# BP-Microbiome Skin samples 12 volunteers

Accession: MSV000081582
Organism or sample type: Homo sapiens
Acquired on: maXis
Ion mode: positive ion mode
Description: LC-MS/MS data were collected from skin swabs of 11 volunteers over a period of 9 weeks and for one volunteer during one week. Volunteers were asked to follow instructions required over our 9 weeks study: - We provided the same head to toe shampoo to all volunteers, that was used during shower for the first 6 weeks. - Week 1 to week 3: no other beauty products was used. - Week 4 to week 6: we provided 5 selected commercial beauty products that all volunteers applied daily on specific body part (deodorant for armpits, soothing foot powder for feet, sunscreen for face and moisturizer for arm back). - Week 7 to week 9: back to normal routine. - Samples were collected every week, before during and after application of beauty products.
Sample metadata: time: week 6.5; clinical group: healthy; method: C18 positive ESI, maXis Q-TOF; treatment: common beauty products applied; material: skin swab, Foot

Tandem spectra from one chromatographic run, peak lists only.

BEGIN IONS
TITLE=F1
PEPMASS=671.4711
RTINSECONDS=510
101.097 86
115.077 100
197.226 83
218.909 72
223.102 77
310.276 68
377.423 79
437.348 67
463.345 77
468.249 73
533.389 90
602.107 88
633.490 74
668.510 75
END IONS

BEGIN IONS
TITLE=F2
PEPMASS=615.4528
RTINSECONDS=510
89.058 44
124.079 31
133.086 100
166.088 43
254.141 31
329.244 31
339.712 28
377.813 28
481.296 41
500.397 30
606.939 100
607.437 63
607.937 50
615.451 94
END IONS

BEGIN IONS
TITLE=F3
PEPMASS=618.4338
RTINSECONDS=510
89.060 53
133.085 48
177.112 100
209.083 44
450.342 46
481.312 46
598.648 43
607.447 54
607.947 51
609.409 67
615.460 51
615.947 81
616.452 81
618.425 88
END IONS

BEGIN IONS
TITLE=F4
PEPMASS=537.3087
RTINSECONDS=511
114.092 27
184.895 47
227.126 40
241.076 27
248.171 28
266.920 26
327.096 29
367.204 37
420.790 36
431.943 36
480.335 27
521.454 30
535.406 36
537.312 100
END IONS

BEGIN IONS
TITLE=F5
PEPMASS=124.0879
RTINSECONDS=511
123.052 30
123.093 23
124.039 26
124.087 100
END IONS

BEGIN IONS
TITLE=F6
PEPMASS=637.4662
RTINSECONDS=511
149.131 41
184.892 38
187.110 34
314.848 37
333.193 48
337.014 35
395.290 35
398.827 35
413.377 41
429.279 35
623.507 34
628.963 100
635.431 34
637.461 56
END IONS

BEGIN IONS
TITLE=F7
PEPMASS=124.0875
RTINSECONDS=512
123.090 22
123.965 30
124.042 18
124.089 100
END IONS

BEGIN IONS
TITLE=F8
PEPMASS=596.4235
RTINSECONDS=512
89.060 85
133.086 87
166.093 46
177.112 58
188.101 100
458.788 44
459.880 47
584.936 77
585.434 77
587.405 59
593.440 92
593.946 74
594.435 61
596.423 70
END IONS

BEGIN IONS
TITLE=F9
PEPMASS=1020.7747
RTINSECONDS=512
115.109 35
159.140 37
173.154 35
206.090 31
231.187 35
286.188 30
377.171 29
429.298 30
505.759 31
525.462 31
649.420 29
719.681 39
750.275 45
1020.782 100
END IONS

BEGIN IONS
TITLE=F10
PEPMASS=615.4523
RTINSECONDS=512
101.073 46
109.063 44
111.120 48
117.091 51
133.086 100
216.126 44
217.945 49
221.141 50
269.173 42
286.827 43
336.226 42
355.265 44
483.307 42
613.506 44
END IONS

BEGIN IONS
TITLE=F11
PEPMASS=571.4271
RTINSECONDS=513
89.059 35
133.086 27
221.139 33
312.268 26
317.702 34
341.342 37
436.779 42
439.247 28
455.347 25
562.921 100
563.413 95
565.390 65
566.391 25
571.430 58
END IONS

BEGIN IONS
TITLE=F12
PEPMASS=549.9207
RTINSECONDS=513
89.062 48
133.087 94
164.111 41
177.115 77
189.112 43
295.692 40
355.797 40
406.254 46
417.124 45
540.903 73
541.409 100
541.903 63
543.380 75
549.916 48
END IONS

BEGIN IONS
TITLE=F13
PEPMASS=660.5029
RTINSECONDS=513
106.950 53
143.114 49
163.038 46
171.107 56
227.127 57
245.135 49
277.186 47
369.225 72
387.237 74
388.257 74
396.409 48
455.372 100
625.482 51
627.479 48
END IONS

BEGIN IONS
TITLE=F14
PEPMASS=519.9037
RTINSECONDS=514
116.118 67
155.103 75
173.157 100
175.133 62
190.898 90
233.172 94
291.231 100
308.846 71
320.870 86
381.336 62
384.862 69
427.295 64
513.388 92
513.897 75
END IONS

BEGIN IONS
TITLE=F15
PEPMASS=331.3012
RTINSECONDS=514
124.087 69
125.034 64
128.961 48
162.909 58
212.234 66
240.271 39
246.202 43
272.966 50
283.246 61
290.838 76
294.214 64
308.853 42
313.288 51
331.300 100
END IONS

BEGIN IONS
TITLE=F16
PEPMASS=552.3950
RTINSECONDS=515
89.061 100
97.107 34
117.090 32
133.084 60
175.108 36
177.112 71
265.163 42
406.262 55
537.011 55
540.899 46
541.411 49
543.370 58
543.877 45
549.409 33
END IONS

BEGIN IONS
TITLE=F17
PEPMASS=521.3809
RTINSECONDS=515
89.053 40
101.093 45
119.085 41
153.109 44
214.158 54
215.142 41
237.089 41
295.087 41
299.949 46
313.274 69
359.267 54
371.234 40
381.333 85
521.381 100
END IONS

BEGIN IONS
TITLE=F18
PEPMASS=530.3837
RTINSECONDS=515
89.058 48
97.104 52
102.069 80
113.134 79
177.115 74
188.098 93
210.127 50
298.169 55
392.764 53
395.232 78
518.892 52
518.927 61
519.391 73
521.366 100
END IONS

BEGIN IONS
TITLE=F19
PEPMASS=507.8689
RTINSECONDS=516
89.063 49
124.078 60
133.086 73
144.080 58
188.099 58
221.139 80
362.222 54
470.380 50
489.041 60
497.381 59
499.349 70
505.540 49
505.898 100
507.870 88
END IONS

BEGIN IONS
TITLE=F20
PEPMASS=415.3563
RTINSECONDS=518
113.096 43
123.079 41
141.090 41
173.138 35
184.112 46
247.874 53
295.094 27
298.846 33
300.270 33
301.235 47
370.346 36
379.344 34
413.322 61
415.359 100
END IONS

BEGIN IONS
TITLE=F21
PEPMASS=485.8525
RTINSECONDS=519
85.101 52
105.071 41
132.997 40
133.091 45
140.072 41
188.103 40
193.125 49
211.132 100
287.687 49
351.193 51
351.722 39
474.870 38
474.961 46
481.261 54
END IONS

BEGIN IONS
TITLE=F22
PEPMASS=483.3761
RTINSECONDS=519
101.063 39
105.988 21
124.078 21
133.087 35
177.119 21
193.116 26
211.133 100
232.135 21
265.170 20
303.749 24
351.199 26
423.359 20
477.338 20
481.389 23
END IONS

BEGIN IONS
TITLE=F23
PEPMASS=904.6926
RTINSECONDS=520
89.059 21
131.070 17
132.901 24
133.088 28
217.171 18
221.146 22
257.168 15
265.170 16
291.204 18
297.313 16
737.405 17
777.494 21
887.659 23
904.687 100
END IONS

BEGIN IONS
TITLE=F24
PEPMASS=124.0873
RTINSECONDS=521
101.990 13
124.087 100
END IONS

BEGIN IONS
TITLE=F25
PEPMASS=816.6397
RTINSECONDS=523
117.091 15
133.088 27
159.102 15
177.112 15
184.887 17
250.868 17
265.163 17
309.195 22
628.710 17
752.819 15
759.888 15
762.762 15
799.599 27
816.640 100
END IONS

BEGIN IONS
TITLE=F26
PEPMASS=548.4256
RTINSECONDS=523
81.028 40
99.081 34
133.086 37
173.153 100
173.187 38
185.136 35
214.154 32
231.197 47
256.161 39
259.221 37
298.739 50
301.218 65
360.250 31
545.395 33
END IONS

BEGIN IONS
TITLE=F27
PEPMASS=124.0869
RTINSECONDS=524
123.088 13
123.965 14
124.039 22
124.085 100
END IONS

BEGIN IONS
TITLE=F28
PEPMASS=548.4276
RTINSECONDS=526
115.075 25
115.110 67
117.089 43
173.154 100
175.137 40
199.154 23
213.135 29
214.154 28
233.178 34
243.946 25
269.727 31
289.245 34
540.926 24
542.416 25
END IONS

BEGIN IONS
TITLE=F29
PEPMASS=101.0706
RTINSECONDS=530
101.070 100
101.107 34
END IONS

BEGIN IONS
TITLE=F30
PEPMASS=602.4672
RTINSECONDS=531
175.150 26
192.145 26
209.089 32
245.143 26
252.869 26
273.190 27
291.218 28
317.879 29
344.807 25
411.353 29
423.773 29
536.792 32
600.464 28
602.475 100
END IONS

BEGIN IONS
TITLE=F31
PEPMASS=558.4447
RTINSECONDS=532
183.108 22
293.213 20
317.164 29
352.793 20
364.767 29
385.842 21
392.753 23
401.823 21
404.757 21
446.798 26
520.983 23
555.041 20
555.552 21
558.442 100
END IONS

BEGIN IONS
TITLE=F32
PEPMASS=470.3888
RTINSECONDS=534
80.946 20
158.980 17
190.896 17
274.898 17
276.208 16
284.817 14
285.835 16
303.836 16
304.949 16
344.881 14
402.800 15
450.385 16
468.829 16
470.391 100
END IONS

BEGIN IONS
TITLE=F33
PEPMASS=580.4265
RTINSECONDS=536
101.097 47
115.112 100
117.093 52
133.985 49
173.154 93
214.151 63
232.190 51
243.174 70
244.166 48
255.163 53
272.199 54
568.942 66
578.471 75
580.429 99
END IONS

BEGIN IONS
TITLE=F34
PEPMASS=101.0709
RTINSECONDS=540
98.835 47
101.073 100
END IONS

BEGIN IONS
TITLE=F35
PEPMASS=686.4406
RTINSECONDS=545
97.097 32
190.904 37
213.013 38
232.138 29
235.000 26
247.902 32
253.223 29
312.296 30
356.244 32
356.833 27
469.384 29
550.138 27
682.460 28
686.434 100
END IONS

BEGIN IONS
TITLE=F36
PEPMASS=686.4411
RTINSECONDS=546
176.070 24
190.901 42
201.132 24
208.201 29
233.191 24
255.233 32
411.351 24
470.920 27
531.362 24
569.963 27
572.395 24
642.781 26
683.468 26
686.439 100
END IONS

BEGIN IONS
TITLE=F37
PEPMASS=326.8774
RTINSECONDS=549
90.975 59
158.963 100
159.120 40
184.890 49
190.901 33
219.221 28
230.862 31
256.890 30
260.946 26
261.914 36
269.862 33
282.848 24
311.212 28
325.197 25
END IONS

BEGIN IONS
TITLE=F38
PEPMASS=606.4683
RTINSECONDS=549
115.113 99
117.089 37
173.154 100
174.157 43
175.130 57
214.153 64
243.177 80
272.195 70
289.242 36
298.745 45
598.455 56
600.432 34
600.935 47
606.471 90
END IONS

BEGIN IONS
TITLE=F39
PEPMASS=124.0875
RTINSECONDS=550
83.057 23
124.087 100
END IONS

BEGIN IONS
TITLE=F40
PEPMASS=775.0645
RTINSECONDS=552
117.089 100
130.156 36
173.156 52
173.187 41
184.069 37
187.113 50
214.158 43
231.191 40
233.177 35
243.176 37
269.712 39
290.228 41
298.732 39
465.465 43
END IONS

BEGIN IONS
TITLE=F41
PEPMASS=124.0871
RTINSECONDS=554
123.089 18
123.832 17
123.885 16
123.960 16
124.035 30
124.089 100
124.141 18
END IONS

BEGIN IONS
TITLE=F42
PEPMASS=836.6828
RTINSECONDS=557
184.892 29
226.951 27
227.200 61
231.191 25
253.219 29
257.243 29
267.236 41
281.250 100
282.252 39
307.265 33
501.735 26
502.875 28
832.701 27
836.672 63
END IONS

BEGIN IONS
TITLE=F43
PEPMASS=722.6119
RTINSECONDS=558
227.202 62
229.216 18
255.230 100
256.234 24
336.810 19
346.795 18
352.807 30
362.927 18
400.946 16
544.728 16
553.327 21
707.959 26
713.322 17
722.611 69
END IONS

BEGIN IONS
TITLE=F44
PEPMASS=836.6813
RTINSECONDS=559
99.137 38
111.080 32
166.127 51
193.165 35
227.202 34
267.249 39
281.248 100
334.810 36
357.126 39
563.507 43
718.731 37
813.520 35
833.257 54
836.681 49
END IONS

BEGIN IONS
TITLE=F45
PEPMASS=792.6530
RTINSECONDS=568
82.945 19
109.103 20
117.089 28
133.087 18
137.105 24
265.257 22
281.248 100
302.824 22
349.752 18
371.242 18
388.941 18
414.279 24
753.022 36
792.650 68
END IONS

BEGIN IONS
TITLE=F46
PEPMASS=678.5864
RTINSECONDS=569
228.203 10
249.039 12
255.232 100
256.235 28
264.206 14
270.267 13
271.222 13
302.833 10
366.903 9
383.125 11
572.628 13
631.430 9
676.578 9
678.583 46
END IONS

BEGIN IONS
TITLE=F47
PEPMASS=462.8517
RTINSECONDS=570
90.978 22
135.001 21
158.962 51
215.180 20
226.952 100
228.954 19
259.090 26
282.821 25
303.060 21
327.884 24
389.141 20
420.097 19
421.357 19
462.852 21
END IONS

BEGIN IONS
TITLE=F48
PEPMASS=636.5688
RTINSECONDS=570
115.118 50
156.078 54
206.890 48
241.211 72
272.861 50
284.811 49
289.233 48
336.934 59
358.815 51
394.299 54
401.835 56
552.682 50
634.554 86
636.576 100
END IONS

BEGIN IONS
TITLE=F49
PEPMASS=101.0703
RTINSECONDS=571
101.073 100
END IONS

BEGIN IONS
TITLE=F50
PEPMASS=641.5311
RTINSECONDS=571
98.984 16
147.116 15
157.125 20
214.161 15
231.191 14
284.828 29
301.708 14
303.905 14
336.777 17
446.424 15
510.388 17
631.940 15
639.520 18
641.534 100
END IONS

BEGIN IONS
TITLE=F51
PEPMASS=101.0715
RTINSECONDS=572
82.936 31
101.071 100
END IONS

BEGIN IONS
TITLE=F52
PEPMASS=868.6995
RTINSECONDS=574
101.059 39
101.095 61
113.132 43
216.086 38
216.919 48
255.230 100
269.253 40
301.215 40
334.981 41
340.942 45
388.275 40
561.471 46
694.431 40
825.484 46
END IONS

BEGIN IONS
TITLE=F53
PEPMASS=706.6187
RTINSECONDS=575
99.116 22
101.097 25
166.129 32
255.230 78
255.258 29
283.264 100
284.270 64
327.287 22
339.724 30
452.785 23
546.647 23
563.380 38
686.934 26
706.624 72
END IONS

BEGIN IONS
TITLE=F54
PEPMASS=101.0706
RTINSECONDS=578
74.944 24
101.071 100
END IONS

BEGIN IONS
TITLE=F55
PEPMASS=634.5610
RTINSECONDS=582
158.965 23
173.156 23
216.931 24
226.954 41
227.201 59
255.237 100
256.237 47
294.949 24
335.229 23
342.871 27
421.312 23
509.809 22
632.920 25
634.562 40
END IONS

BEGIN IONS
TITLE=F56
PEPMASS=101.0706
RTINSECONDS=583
101.071 100
101.090 42
101.177 18
END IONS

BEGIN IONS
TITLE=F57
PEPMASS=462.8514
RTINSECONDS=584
85.099 26
90.975 28
125.132 27
158.966 33
191.897 21
210.898 24
226.953 100
276.062 33
283.213 23
296.880 23
331.045 22
341.023 21
370.782 20
447.390 23
END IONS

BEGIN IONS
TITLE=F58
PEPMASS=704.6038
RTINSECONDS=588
113.132 23
158.965 49
163.145 23
267.229 24
278.256 23
281.248 100
363.943 29
407.288 26
436.333 22
477.286 27
489.344 27
520.810 23
670.449 26
704.598 56
END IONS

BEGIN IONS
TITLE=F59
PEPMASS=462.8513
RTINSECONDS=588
82.990 51
90.979 62
95.084 48
99.121 58
107.044 57
158.961 100
198.930 44
208.227 48
226.952 53
291.954 48
294.944 49
352.804 45
414.772 43
460.264 44
END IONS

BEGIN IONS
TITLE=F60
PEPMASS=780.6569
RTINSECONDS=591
93.071 23
174.128 22
184.931 25
226.943 31
227.202 62
238.957 26
243.177 24
246.842 24
255.233 54
256.235 35
269.248 62
460.320 29
699.506 28
780.658 100
END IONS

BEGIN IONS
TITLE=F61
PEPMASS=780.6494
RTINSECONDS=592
117.090 23
125.130 22
133.086 32
184.898 23
227.202 32
227.228 22
242.845 24
255.233 100
269.248 62
283.266 21
305.880 30
438.296 23
778.688 25
780.655 41
END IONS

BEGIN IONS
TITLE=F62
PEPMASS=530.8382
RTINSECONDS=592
132.983 19
158.966 48
184.889 20
226.950 100
232.120 24
232.150 22
252.878 19
256.960 18
282.825 20
326.911 19
344.807 19
404.753 18
484.829 18
502.715 18
END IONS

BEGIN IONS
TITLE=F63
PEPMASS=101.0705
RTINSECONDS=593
81.700 7
101.071 100
END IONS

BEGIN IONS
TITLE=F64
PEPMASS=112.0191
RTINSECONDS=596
99.111 100
END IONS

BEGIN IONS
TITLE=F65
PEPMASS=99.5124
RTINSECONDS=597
79.015 100
88.004 85
88.020 88
97.011 92
98.010 72
END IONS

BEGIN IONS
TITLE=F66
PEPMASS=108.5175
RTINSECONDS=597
89.012 12
89.964 14
97.011 10
98.013 100
98.114 3
101.008 10
106.016 10
END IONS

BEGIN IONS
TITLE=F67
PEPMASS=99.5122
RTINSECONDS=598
78.998 26
79.023 19
80.940 22
88.005 48
88.022 100
88.999 23
89.023 20
89.939 19
90.018 15
96.009 24
97.010 27
97.024 65
98.007 51
END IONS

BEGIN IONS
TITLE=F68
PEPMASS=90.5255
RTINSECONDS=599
77.956 11
79.019 33
80.061 13
87.002 5
88.023 100
88.069 4
END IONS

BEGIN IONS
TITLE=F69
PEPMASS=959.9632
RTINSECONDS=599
466.713 10
474.934 9
480.775 12
518.625 11
520.773 13
653.691 13
670.654 16
737.078 14
764.613 16
765.520 10
850.624 12
870.204 15
958.037 10
959.967 100
END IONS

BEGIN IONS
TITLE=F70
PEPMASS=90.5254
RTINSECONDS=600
77.998 30
78.942 39
78.999 27
79.017 65
80.034 8
86.049 6
87.003 25
88.023 100
88.924 8
END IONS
